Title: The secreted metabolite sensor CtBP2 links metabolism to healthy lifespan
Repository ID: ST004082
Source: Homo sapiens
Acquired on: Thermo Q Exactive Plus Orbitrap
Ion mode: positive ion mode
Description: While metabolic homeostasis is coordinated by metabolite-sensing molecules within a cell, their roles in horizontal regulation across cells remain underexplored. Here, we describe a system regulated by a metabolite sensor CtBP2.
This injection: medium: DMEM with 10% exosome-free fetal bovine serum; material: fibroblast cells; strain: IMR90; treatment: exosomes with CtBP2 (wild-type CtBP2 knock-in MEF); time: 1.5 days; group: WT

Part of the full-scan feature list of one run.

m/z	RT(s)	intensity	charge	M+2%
667.086	94	5.2e4	-	-
160.990	95	5.1e4	-	-
192.980	97	3.2e4	-	-
150.969	97	9.2e4	-	-
69.113	97	5.6e4	-	-
69.112	97	1.6e4	-	-
113.060	97	1.5e4	-	-
141.091	98	1.5e4	-	-
132.958	100	1.4e4	-	-
196.003	103	1.3e4	-	-
69.113	104	5.9e4	-	-
146.974	105	8.7e4	-	-
218.138	105	1.9e4	1	-
166.986	105	1.7e4	-	-
205.987	105	1.6e4	-	-
178.964	105	1.5e4	-	-
177.992	105	1.4e4	-	-
196.974	105	1.3e4	-	-
182.958	105	1.3e4	-	-
141.091	106	1.6e4	-	-
191.972	106	1.6e4	-	-
74.060	107	2.1e4	-	-
87.044	107	1.2e4	-	-
65.060	108	1.3e5	-	-
99.044	108	1.8e4	1	-
157.086	108	1.5e4	-	-
169.086	108	1.2e4	1	-
113.060	109	1.7e4	-	-
150.969	110	1.2e5	-	-
132.958	110	1.7e4	-	-
61.040	110	1.5e4	-	-
141.091	112	1.7e4	-	-
118.086	113	1.2e5	-	-
65.060	113	1.3e5	-	-
160.990	113	6.7e4	-	-
167.013	113	3.5e4	-	-
84.960	113	2.5e4	-	-
91.039	113	2.4e4	-	-
69.113	114	6.0e4	-	-
158.117	114	1.7e4	-	-
150.969	114	1.3e5	-	-
73.065	114	5.1e4	-	-
164.984	114	2.5e4	-	-
74.096	115	6.1e4	-	-
168.979	115	4.4e4	-	-
181.987	115	3.9e4	-	-
132.958	115	2.0e4	1	-
69.112	115	1.7e4	-	-
113.060	115	1.6e4	-	-
150.969	118	9.9e4	-	-
201.112	118	1.7e4	-	-
141.091	119	1.6e4	-	-
69.113	121	6.1e4	-	-
101.060	122	1.6e4	-	-
113.060	124	1.5e4	-	-
169.086	125	1.3e4	-	-
623.032	128	1.5e5	-	-
118.086	128	1.2e5	-	-
87.080	128	3.9e4	-	-
118.086	131	1.2e5	-	-
132.958	133	2.2e4	-	-
84.960	134	2.5e4	-	-
122.096	134	1.8e4	-	-
113.060	134	1.4e4	-	-
194.117	136	2.0e4	-	-
222.170	136	1.6e4	-	-
157.086	137	1.6e4	-	-
111.011	137	1.5e4	-	-
65.060	139	1.4e5	-	-
73.065	139	5.1e4	-	-
141.091	139	1.8e4	-	-
113.060	140	1.4e4	-	-
146.974	140	3.9e4	-	-
215.128	140	2.2e4	-	-
142.068	140	1.3e4	-	-
169.086	141	1.2e4	-	-
69.112	142	1.5e4	-	-
132.958	144	1.8e4	-	-
113.060	144	1.5e4	-	-
391.283	145	3.2e4	-	-
169.086	145	1.3e4	-	-
99.044	145	1.3e4	-	-
132.958	146	1.6e4	-	-
118.086	147	1.3e5	-	-
653.071	147	1.3e4	-	-
74.096	147	6.0e4	-	-
99.044	147	1.3e4	-	-
69.112	150	1.7e4	-	-
205.143	154	2.1e4	-	-
113.060	154	1.4e4	-	-
141.091	154	1.9e4	-	-
122.974	154	1.2e4	-	-
73.065	156	4.7e4	-	-
644.010	156	1.8e4	-	-
65.060	159	1.3e5	-	-
118.086	160	1.3e5	-	-
88.112	160	3.6e4	-	-
118.086	162	1.3e5	-	-
132.958	165	1.8e4	-	-
69.113	166	6.2e4	-	-
